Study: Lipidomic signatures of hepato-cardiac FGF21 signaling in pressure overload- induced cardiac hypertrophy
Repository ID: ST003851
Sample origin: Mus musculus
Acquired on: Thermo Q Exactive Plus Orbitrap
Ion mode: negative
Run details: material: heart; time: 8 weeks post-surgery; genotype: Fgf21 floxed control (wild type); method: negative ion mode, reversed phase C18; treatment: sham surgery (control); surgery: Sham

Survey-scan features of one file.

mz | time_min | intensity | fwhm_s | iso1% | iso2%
174.8869 | 7.95 | 6.1e4 | 50 | - | -
836.5819 | 7.96 | 2.5e5 | 12 | 55 | -
926.4926 | 7.96 | 1.0e5 | 9 | - | -
399.0100 | 7.96 | 6.1e4 | 16 | - | -
186.1125 | 7.97 | 1.4e5 | 29 | - | -
850.5974 | 7.97 | 1.1e5 | 10 | - | -
337.0296 | 7.97 | 8.4e4 | 36 | - | -
469.0297 | 7.97 | 7.6e4 | 59 | - | -
368.9996 | 7.97 | 7.0e4 | 28 | - | -
257.0050 | 7.97 | 6.2e4 | 28 | - | -
253.1193 | 7.97 | 6.1e4 | 32 | - | -
195.0064 | 7.97 | 5.8e4 | 20 | - | -
814.5980 | 7.98 | 1.7e5 | 12 | - | -
927.4908 | 7.98 | 1.5e5 | 10 | - | -
795.5517 | 7.98 | 1.4e5 | 24 | 62 | -
259.0009 | 7.98 | 9.0e4 | 32 | - | -
226.9942 | 7.98 | 8.6e4 | 32 | - | -
222.9994 | 7.98 | 8.2e4 | 32 | - | -
893.5407 | 7.98 | 8.1e4 | 9 | - | -
547.0214 | 7.98 | 6.6e4 | 25 | - | -
255.0059 | 7.98 | 6.0e4 | 3 | - | -
607.0591 | 7.98 | 5.9e4 | 10 | - | -
351.0089 | 7.99 | 9.7e4 | 39 | - | -
291.0074 | 7.99 | 9.4e4 | 31 | - | -
846.5483 | 7.99 | 8.2e4 | 10 | - | -
193.9257 | 7.99 | 8.2e4 | 21 | - | -
255.2329 | 7.99 | 8.1e4 | 25 | - | -
802.5613 | 7.99 | 8.0e4 | 15 | - | -
349.0129 | 7.99 | 7.9e4 | 21 | - | -
383.0156 | 7.99 | 7.9e4 | 28 | - | -
531.0268 | 7.99 | 5.9e4 | 24 | - | -
166.0861 | 8.00 | 6.9e4 | 31 | - | -
279.0062 | 8.00 | 6.7e4 | 29 | - | -
307.0023 | 8.00 | 6.1e4 | 16 | - | -
273.0167 | 8.02 | 8.1e4 | 43 | - | -
283.0011 | 8.03 | 8.5e4 | 68 | - | -
342.8555 | 8.03 | 7.8e4 | 17 | - | -
180.9883 | 8.03 | 7.1e4 | 19 | - | -
212.9972 | 8.03 | 6.9e4 | 8 | - | -
164.8943 | 8.04 | 3.6e5 | 10 | - | -
839.6192 | 8.04 | 8.7e4 | 32 | - | -
859.5883 | 8.06 | 3.2e5 | 26 | - | -
762.6009 | 8.06 | 1.9e5 | 27 | - | -
812.5818 | 8.06 | 9.5e4 | 10 | 46 | -
235.1448 | 8.06 | 6.4e4 | 35 | - | -
340.8599 | 8.06 | 6.0e4 | 20 | - | -
776.5517 | 8.07 | 2.5e5 | 10 | 17 | -
235.1084 | 8.07 | 8.8e4 | 38 | - | -
163.9123 | 8.07 | 6.5e4 | 17 | - | -
860.5909 | 8.10 | 1.8e5 | 29 | 37 | -
289.0116 | 8.10 | 7.9e4 | 35 | - | -
231.0046 | 8.10 | 5.9e4 | 16 | - | -
923.4750 | 8.10 | 5.8e4 | 8 | - | -
164.8879 | 8.11 | 1.3e5 | 25 | - | -
221.1289 | 8.11 | 1.0e5 | 33 | - | -
341.8578 | 8.11 | 7.2e4 | 21 | - | -
675.0471 | 8.11 | 6.6e4 | 18 | - | -
169.0070 | 8.11 | 6.0e4 | 23 | - | -
166.8899 | 8.12 | 7.7e4 | 14 | - | -
230.9875 | 8.12 | 6.0e4 | 22 | - | -
543.0466 | 8.14 | 7.2e4 | 15 | - | -
843.5932 | 8.15 | 1.3e5 | 31 | - | -
355.0202 | 8.15 | 1.2e5 | 30 | - | -
839.5644 | 8.15 | 9.4e4 | 14 | - | -
863.5657 | 8.15 | 8.0e4 | 20 | - | -
229.0089 | 8.15 | 7.3e4 | 73 | - | -
449.0235 | 8.15 | 7.2e4 | 11 | - | -
192.9884 | 8.15 | 7.2e4 | 33 | - | -
741.5931 | 8.15 | 6.9e4 | 8 | - | -
501.0364 | 8.15 | 6.6e4 | 37 | - | -
255.0260 | 8.15 | 6.3e4 | 16 | - | -
158.8918 | 8.16 | 3.8e5 | 26 | - | -
850.5611 | 8.16 | 2.6e5 | 17 | - | -
872.5645 | 8.16 | 1.6e5 | 13 | 66 | -
1459.0932 | 8.16 | 1.1e5 | 8 | 53 | -
847.4422 | 8.16 | 1.0e5 | 10 | 49 | -
866.5926 | 8.16 | 9.5e4 | 8 | 84 | -
281.2487 | 8.16 | 7.4e4 | 14 | - | -
251.1400 | 8.16 | 7.1e4 | 29 | - | -
319.0024 | 8.16 | 6.5e4 | 24 | - | -
196.8780 | 8.16 | 6.2e4 | 27 | - | -
601.0308 | 8.16 | 6.0e4 | 32 | - | -
385.0112 | 8.16 | 5.9e4 | 7 | - | -
798.4399 | 8.17 | 1.1e5 | 8 | 47 | -
395.0153 | 8.17 | 7.2e4 | 26 | - | -
591.0280 | 8.17 | 6.3e4 | 13 | - | -
814.4335 | 8.17 | 6.1e4 | 7 | - | -
335.0139 | 8.17 | 6.0e4 | 23 | - | -
597.0184 | 8.17 | 5.9e4 | 25 | - | -
164.8943 | 8.19 | 3.9e5 | 15 | - | -
953.5063 | 8.19 | 3.6e5 | 14 | 56 | 26
918.5544 | 8.19 | 2.8e5 | 15 | 59 | -
838.5609 | 8.19 | 1.5e5 | 18 | - | -
161.8882 | 8.19 | 1.0e5 | 9 | - | -
373.0111 | 8.19 | 9.4e4 | 29 | - | -
204.9885 | 8.19 | 8.6e4 | 37 | - | -
844.5959 | 8.19 | 8.3e4 | 21 | - | -
401.0061 | 8.19 | 8.3e4 | 20 | - | -
824.5816 | 8.19 | 7.6e4 | 4 | - | -
834.5666 | 8.19 | 7.4e4 | 11 | - | -
207.0043 | 8.19 | 7.4e4 | 71 | - | -
212.9969 | 8.19 | 6.8e4 | 3 | - | -
467.0338 | 8.19 | 6.3e4 | 20 | - | -
187.0965 | 8.19 | 6.3e4 | 28 | - | -
571.0409 | 8.19 | 5.8e4 | 13 | - | -
851.5643 | 8.20 | 1.5e5 | 13 | - | -
842.5927 | 8.20 | 8.0e4 | 7 | - | -
742.6325 | 8.20 | 6.7e4 | 30 | - | -
744.5413 | 8.21 | 1.8e5 | 7 | - | -
1458.0912 | 8.21 | 1.1e5 | 10 | - | -
728.5244 | 8.22 | 3.2e5 | 7 | 41 | -
821.5667 | 8.22 | 2.7e5 | 15 | 57 | -
197.0022 | 8.22 | 9.7e4 | 14 | - | -
625.0500 | 8.22 | 7.9e4 | 24 | - | -
647.0528 | 8.22 | 6.4e4 | 31 | - | -
615.0458 | 8.22 | 6.3e4 | 24 | - | -
802.5624 | 8.22 | 6.0e4 | 6 | - | -
818.5710 | 8.24 | 3.4e5 | 9 | 55 | 23
952.5077 | 8.24 | 1.9e5 | 15 | - | -
223.0193 | 8.24 | 6.1e4 | 12 | - | -
920.5600 | 8.24 | 5.8e4 | 14 | - | -
279.1715 | 8.25 | 8.0e4 | 30 | - | -
281.0055 | 8.25 | 7.3e4 | 29 | - | -
419.0329 | 8.25 | 7.1e4 | 36 | - | -
1087.7397 | 8.25 | 6.8e4 | 7 | - | -
209.0034 | 8.25 | 6.8e4 | 34 | - | -
180.9885 | 8.25 | 6.3e4 | 15 | - | -
827.6285 | 8.26 | 1.5e5 | 9 | 61 | -
162.8872 | 8.26 | 1.1e5 | 55 | - | -
162.9977 | 8.26 | 7.5e4 | 32 | - | -
212.9971 | 8.26 | 7.5e4 | 9 | - | -
435.0274 | 8.26 | 5.9e4 | 10 | - | -
241.0101 | 8.27 | 1.1e5 | 34 | - | -
864.6134 | 8.27 | 7.9e4 | 7 | - | -
511.0399 | 8.27 | 6.7e4 | 34 | - | -
741.5799 | 8.27 | 5.9e4 | 8 | - | -
763.6045 | 8.28 | 1.1e5 | 29 | - | -
696.4885 | 8.28 | 1.0e5 | 6 | - | -
909.4590 | 8.28 | 9.3e4 | 7 | - | -
234.9995 | 8.28 | 7.2e4 | 31 | - | -
178.8573 | 8.30 | 1.1e5 | 5 | - | -
341.0040 | 8.30 | 8.5e4 | 8 | - | -
637.0500 | 8.30 | 6.3e4 | 16 | - | -
296.9974 | 8.30 | 5.8e4 | 17 | - | -
353.0245 | 8.30 | 5.8e4 | 33 | - | -
599.5011 | 8.31 | 2.7e5 | 7 | 37 | -
838.5964 | 8.31 | 1.0e5 | 12 | - | -
188.9970 | 8.31 | 9.1e4 | 49 | - | -
513.0186 | 8.32 | 8.3e4 | 12 | - | -
509.0440 | 8.32 | 5.9e4 | 5 | - | -
591.0475 | 8.32 | 5.9e4 | 15 | - | -
178.8575 | 8.34 | 2.2e5 | 5 | - | -
860.4550 | 8.34 | 1.4e5 | 9 | 54 | -
210.8477 | 8.34 | 1.2e5 | 5 | - | -
1003.5222 | 8.34 | 1.1e5 | 11 | - | -
176.8578 | 8.34 | 8.5e4 | 7 | - | -
265.0105 | 8.34 | 6.3e4 | 10 | - | -
936.4107 | 8.34 | 6.0e4 | 5 | - | -
766.5401 | 8.35 | 2.4e5 | 16 | - | -
212.8485 | 8.35 | 2.0e5 | 16 | - | -
179.8590 | 8.35 | 1.3e5 | 11 | - | -
317.0069 | 8.35 | 1.1e5 | 4 | - | -
527.0347 | 8.35 | 8.1e4 | 31 | - | -
363.0294 | 8.35 | 7.9e4 | 9 | - | -
245.0041 | 8.35 | 6.6e4 | 8 | - | -
182.8605 | 8.36 | 1.4e5 | 22 | - | -
214.8507 | 8.36 | 9.3e4 | 7 | - | -
1002.5228 | 8.36 | 8.7e4 | 7 | - | -
445.0319 | 8.36 | 7.8e4 | 15 | - | -
545.0258 | 8.36 | 7.0e4 | 7 | - | -
969.5727 | 8.36 | 6.6e4 | 7 | - | -
180.9907 | 8.36 | 6.5e4 | 7 | - | -
507.0281 | 8.36 | 6.5e4 | 13 | - | -
639.0658 | 8.36 | 6.3e4 | 25 | - | -
230.9880 | 8.36 | 6.3e4 | 12 | - | -
726.5362 | 8.37 | 8.8e4 | 11 | - | -
179.8559 | 8.37 | 8.3e4 | 8 | - | -
569.0244 | 8.37 | 7.2e4 | 11 | - | -
206.9878 | 8.37 | 6.3e4 | 8 | - | -
871.5831 | 8.39 | 1.4e5 | 10 | - | -
808.5504 | 8.39 | 1.3e5 | 13 | - | -
941.4729 | 8.39 | 8.9e4 | 6 | - | -
299.0160 | 8.39 | 8.2e4 | 11 | - | -
154.9913 | 8.39 | 7.6e4 | 33 | - | -
279.1636 | 8.39 | 7.5e4 | 28 | - | -
285.0004 | 8.39 | 6.7e4 | 7 | - | -
210.8476 | 8.40 | 1.3e5 | 13 | - | -
315.0076 | 8.40 | 7.2e4 | 19 | - | -
206.8499 | 8.41 | 1.4e5 | 11 | - | -
209.8490 | 8.41 | 1.1e5 | 8 | - | -
250.9946 | 8.41 | 1.1e5 | 54 | - | -
262.9949 | 8.41 | 7.6e4 | 38 | - | -
794.5709 | 8.42 | 3.7e5 | 11 | 67 | -
177.8588 | 8.42 | 2.0e5 | 11 | - | -
908.4646 | 8.42 | 1.4e5 | 4 | - | -
176.8581 | 8.42 | 1.0e5 | 5 | - | -
220.9836 | 8.42 | 6.9e4 | 36 | - | -
463.0225 | 8.42 | 6.7e4 | 29 | - | -
657.0565 | 8.42 | 6.0e4 | 30 | - | -
555.0656 | 8.42 | 5.9e4 | 4 | - | -
844.5632 | 8.43 | 1.3e5 | 8 | - | -
431.0160 | 8.43 | 1.2e5 | 4 | - | -
246.8236 | 8.43 | 1.1e5 | 10 | - | -
267.0096 | 8.43 | 1.0e5 | 12 | - | -
786.5471 | 8.43 | 9.1e4 | 5 | - | -
150.8882 | 8.43 | 7.2e4 | 13 | - | -
767.5434 | 8.44 | 1.3e5 | 12 | - | -
421.0120 | 8.44 | 7.6e4 | 7 | - | -
413.0256 | 8.44 | 6.0e4 | 12 | - | -
725.5319 | 8.45 | 3.9e5 | 15 | - | -
178.8575 | 8.45 | 2.9e5 | 5 | - | -
913.5816 | 8.45 | 1.3e5 | 5 | - | -
182.8554 | 8.45 | 8.7e4 | 14 | - | -
349.0130 | 8.46 | 9.8e4 | 12 | - | -
331.0222 | 8.46 | 9.3e4 | 7 | - | -
858.6037 | 8.47 | 2.3e5 | 11 | - | -
531.0095 | 8.49 | 6.2e4 | 15 | - | -
789.8107 | 8.50 | 1.6e5 | 9 | - | -
327.2332 | 8.50 | 1.2e5 | 11 | - | -
381.0199 | 8.50 | 7.7e4 | 26 | - | -
283.2642 | 8.52 | 1.5e5 | 15 | - | -
419.2569 | 8.52 | 8.3e4 | 8 | - | -
858.5273 | 8.53 | 2.1e5 | 9 | - | -
846.5506 | 8.53 | 1.6e5 | 6 | - | -
791.2664 | 8.53 | 1.5e5 | 11 | - | -
772.5302 | 8.53 | 1.4e5 | 5 | - | -
463.0226 | 8.53 | 9.5e4 | 5 | - | -
938.4709 | 8.55 | 2.2e5 | 21 | - | -
179.8568 | 8.55 | 1.2e5 | 6 | - | -
609.0386 | 8.55 | 9.0e4 | 14 | - | -
413.0253 | 8.55 | 9.0e4 | 3 | - | -
487.0206 | 8.55 | 8.4e4 | 12 | - | -
201.8581 | 8.56 | 9.2e4 | 12 | - | -
675.0466 | 8.56 | 8.6e4 | 4 | - | -
391.2267 | 8.56 | 7.6e4 | 7 | - | -
258.9007 | 8.56 | 5.8e4 | 8 | - | -
174.8597 | 8.57 | 2.3e5 | 8 | - | -
916.4813 | 8.57 | 1.9e5 | 4 | 72 | -
210.8479 | 8.57 | 1.2e5 | 7 | - | -
399.0100 | 8.57 | 8.4e4 | 9 | - | -
180.8584 | 8.59 | 3.4e5 | 9 | - | -
940.4709 | 8.59 | 2.7e5 | 26 | 33 | -
177.8588 | 8.59 | 1.9e5 | 9 | - | -
179.8590 | 8.59 | 1.7e5 | 6 | - | -
176.8582 | 8.59 | 1.5e5 | 3 | - | -
180.8548 | 8.59 | 1.1e5 | 7 | - | -
209.8490 | 8.59 | 1.0e5 | 10 | - | -
333.8565 | 8.59 | 7.4e4 | 9 | - | -
481.0126 | 8.59 | 7.4e4 | 34 | - | -
579.0279 | 8.59 | 6.5e4 | 60 | - | -
245.0041 | 8.59 | 6.4e4 | 10 | - | -
178.8577 | 8.60 | 2.3e5 | 7 | - | -
802.6171 | 8.60 | 1.6e5 | 13 | - | -
700.5298 | 8.60 | 1.5e5 | 7 | - | -
207.8778 | 8.60 | 7.4e4 | 9 | - | -
182.8555 | 8.61 | 1.1e5 | 8 | - | -
245.8243 | 8.61 | 7.3e4 | 9 | - | -
214.8457 | 8.61 | 7.1e4 | 6 | - | -
317.0061 | 8.61 | 6.8e4 | 8 | - | -
495.0290 | 8.61 | 6.2e4 | 9 | - | -
242.8233 | 8.61 | 6.0e4 | 8 | - | -
541.0509 | 8.61 | 5.8e4 | 29 | - | -
637.0504 | 8.61 | 5.8e4 | 11 | - | -
690.5089 | 8.63 | 3.6e5 | 8 | 43 | -
750.5363 | 8.63 | 2.1e5 | 15 | - | -
736.5300 | 8.63 | 1.4e5 | 9 | 41 | -
243.8240 | 8.63 | 1.2e5 | 9 | - | -
871.5827 | 8.63 | 9.7e4 | 9 | - | -
897.5989 | 8.63 | 9.3e4 | 6 | - | -
230.9880 | 8.63 | 6.7e4 | 8 | - | -
1029.5386 | 8.63 | 6.5e4 | 7 | 71 | -
774.5454 | 8.64 | 2.2e5 | 11 | - | -
906.6248 | 8.64 | 1.1e5 | 10 | 50 | -
240.8250 | 8.64 | 1.0e5 | 11 | - | -
853.6454 | 8.64 | 6.6e4 | 7 | - | -
1003.5230 | 8.64 | 6.0e4 | 10 | - | -
413.0061 | 8.64 | 5.8e4 | 24 | - | -
242.9057 | 8.66 | 1.1e5 | 8 | - | -
244.8229 | 8.66 | 1.1e5 | 11 | - | -
248.8258 | 8.66 | 6.3e4 | 9 | - | -
429.0371 | 8.66 | 6.0e4 | 24 | - | -
176.9970 | 8.66 | 5.9e4 | 5 | - | -
218.1293 | 8.66 | 5.9e4 | 27 | - | -
172.0968 | 8.67 | 3.6e5 | 17 | - | -
200.8579 | 8.67 | 3.6e5 | 14 | - | -
819.5759 | 8.67 | 2.5e5 | 8 | - | -
235.1085 | 8.67 | 6.0e4 | 32 | - | -
246.8237 | 8.69 | 1.2e5 | 13 | - | -
334.8555 | 8.69 | 7.5e4 | 10 | - | -
789.6143 | 8.69 | 7.5e4 | 7 | - | -
212.9102 | 8.69 | 7.1e4 | 8 | - | -
199.8502 | 8.69 | 6.9e4 | 6 | - | -
505.0119 | 8.69 | 6.1e4 | 10 | - | -
209.0034 | 8.69 | 6.0e4 | 27 | - | -
762.6012 | 8.70 | 2.4e5 | 31 | - | -
625.5167 | 8.70 | 1.4e5 | 6 | 28 | -
193.9258 | 8.70 | 1.1e5 | 28 | - | -
455.0141 | 8.70 | 8.4e4 | 18 | - | -
226.9943 | 8.70 | 6.9e4 | 52 | - | -
219.0044 | 8.70 | 6.6e4 | 57 | - | -
264.9907 | 8.70 | 6.2e4 | 10 | - | -
777.6138 | 8.71 | 2.1e5 | 7 | 42 | -
218.8773 | 8.71 | 1.2e5 | 25 | - | -
533.0426 | 8.71 | 6.7e4 | 32 | - | -
897.4589 | 8.71 | 6.2e4 | 6 | - | -
643.0411 | 8.71 | 5.9e4 | 29 | - | -
279.0064 | 8.71 | 5.8e4 | 29 | - | -
178.8873 | 8.72 | 1.2e5 | 25 | - | -
726.5462 | 8.72 | 6.9e4 | 7 | - | -
762.5456 | 8.73 | 1.9e5 | 7 | 58 | -
235.9305 | 8.73 | 6.6e4 | 16 | - | -
766.5404 | 8.74 | 3.1e5 | 8 | - | -
163.9124 | 8.74 | 6.1e4 | 11 | - | -
565.0490 | 8.76 | 6.2e4 | 54 | - | -
838.5974 | 8.77 | 1.3e5 | 12 | 57 | -
355.0203 | 8.77 | 1.1e5 | 56 | - | -
241.0102 | 8.77 | 9.2e4 | 29 | - | -
212.9973 | 8.77 | 8.0e4 | 11 | - | -
770.5721 | 8.79 | 3.3e5 | 12 | - | -
200.9392 | 8.79 | 2.0e5 | 25 | - | -
865.6069 | 8.79 | 1.1e5 | 11 | - | -
469.0296 | 8.79 | 7.3e4 | 28 | - | -
784.5507 | 8.79 | 7.2e4 | 14 | - | -
724.5297 | 8.81 | 3.9e5 | 11 | 49 | -
202.9389 | 8.81 | 3.9e5 | 24 | - | -
234.9292 | 8.81 | 8.7e4 | 26 | - | -
401.0060 | 8.81 | 7.3e4 | 52 | - | -
202.9929 | 8.81 | 7.2e4 | 61 | - | -
206.9720 | 8.81 | 7.2e4 | 21 | - | -
603.0475 | 8.81 | 6.3e4 | 28 | - | -
198.9409 | 8.82 | 3.3e5 | 25 | - | -
164.8879 | 8.82 | 1.1e5 | 26 | - | -
162.8873 | 8.82 | 9.1e4 | 25 | - | -
154.9913 | 8.82 | 6.8e4 | 54 | - | -
201.9400 | 8.83 | 4.0e5 | 24 | - | -
187.8878 | 8.83 | 4.0e5 | 18 | - | -
158.8919 | 8.83 | 3.4e5 | 34 | - | -
978.5236 | 8.83 | 2.0e5 | 12 | - | -
771.5752 | 8.83 | 1.7e5 | 11 | 31 | -
337.0298 | 8.83 | 8.0e4 | 19 | - | -
161.8883 | 8.83 | 7.6e4 | 31 | - | -
319.0024 | 8.83 | 6.8e4 | 25 | - | -
356.9995 | 8.83 | 6.3e4 | 29 | - | -
203.9402 | 8.84 | 2.3e5 | 25 | - | -
820.5645 | 8.84 | 1.5e5 | 11 | 72 | 31
180.9724 | 8.84 | 1.1e5 | 17 | - | -
176.8866 | 8.84 | 9.2e4 | 25 | - | -
403.0216 | 8.84 | 6.3e4 | 59 | - | -
367.0204 | 8.84 | 6.2e4 | 26 | - | -
853.6445 | 8.84 | 6.1e4 | 11 | - | -
501.0366 | 8.84 | 5.9e4 | 30 | - | -
847.5828 | 8.85 | 2.8e5 | 12 | 47 | -
979.5229 | 8.85 | 2.7e5 | 13 | 58 | 28
944.5699 | 8.85 | 2.2e5 | 12 | 56 | 26
206.9417 | 8.85 | 2.2e5 | 25 | - | -
778.5404 | 8.85 | 2.1e5 | 9 | 38 | -
898.5807 | 8.85 | 1.7e5 | 11 | 56 | -
342.8556 | 8.85 | 1.4e5 | 19 | - | -
154.9730 | 8.85 | 1.0e5 | 13 | - | -
561.0373 | 8.85 | 9.9e4 | 28 | - | -
419.0329 | 8.85 | 8.9e4 | 35 | - | -
273.0169 | 8.85 | 8.7e4 | 30 | - | -
792.5773 | 8.85 | 8.0e4 | 12 | - | -
308.9981 | 8.85 | 8.0e4 | 17 | - | -
551.0335 | 8.85 | 7.9e4 | 106 | - | -
451.0394 | 8.85 | 6.9e4 | 23 | - | -
601.0310 | 8.85 | 6.9e4 | 31 | - | -
365.0247 | 8.85 | 6.9e4 | 57 | - | -
340.8600 | 8.85 | 6.8e4 | 12 | - | -
369.0362 | 8.85 | 6.4e4 | 26 | - | -
173.0808 | 8.85 | 6.2e4 | 13 | - | -
353.0047 | 8.85 | 6.0e4 | 6 | - | -
397.0310 | 8.85 | 6.0e4 | 23 | - | -
295.0013 | 8.85 | 6.0e4 | 26 | - | -
187.0966 | 8.85 | 5.9e4 | 56 | - | -
159.8837 | 8.87 | 2.8e5 | 33 | - | -
794.5721 | 8.87 | 1.1e5 | 9 | 44 | -
742.6326 | 8.87 | 1.1e5 | 8 | 38 | -
233.9303 | 8.87 | 9.7e4 | 25 | - | -
433.0119 | 8.87 | 8.1e4 | 31 | - | -
300.9919 | 8.87 | 6.3e4 | 60 | - | -
236.9300 | 8.88 | 1.1e5 | 24 | - | -
341.8579 | 8.88 | 8.2e4 | 20 | - | -
230.9312 | 8.88 | 6.8e4 | 27 | - | -
223.0193 | 8.88 | 6.1e4 | 15 | - | -
858.6156 | 8.89 | 1.4e5 | 12 | - | -
804.5565 | 8.91 | 3.0e5 | 9 | 46 | -
305.0231 | 8.91 | 7.6e4 | 32 | - | -
353.0246 | 8.91 | 6.2e4 | 31 | - | -
850.5617 | 8.92 | 9.1e4 | 29 | - | -
736.5299 | 8.95 | 3.5e5 | 10 | 50 | -
243.8992 | 8.95 | 9.0e4 | 5 | - | -
175.8877 | 8.96 | 8.4e4 | 23 | - | -
159.9776 | 8.97 | 6.3e4 | 26 | - | -
332.9984 | 8.99 | 6.1e4 | 22 | - | -
307.0022 | 8.99 | 5.9e4 | 35 | - | -
178.8576 | 9.00 | 2.1e5 | 4 | - | -
230.9880 | 9.00 | 9.3e4 | 17 | - | -
210.8473 | 9.00 | 8.6e4 | 3 | - | -
665.0440 | 9.00 | 6.9e4 | 12 | - | -
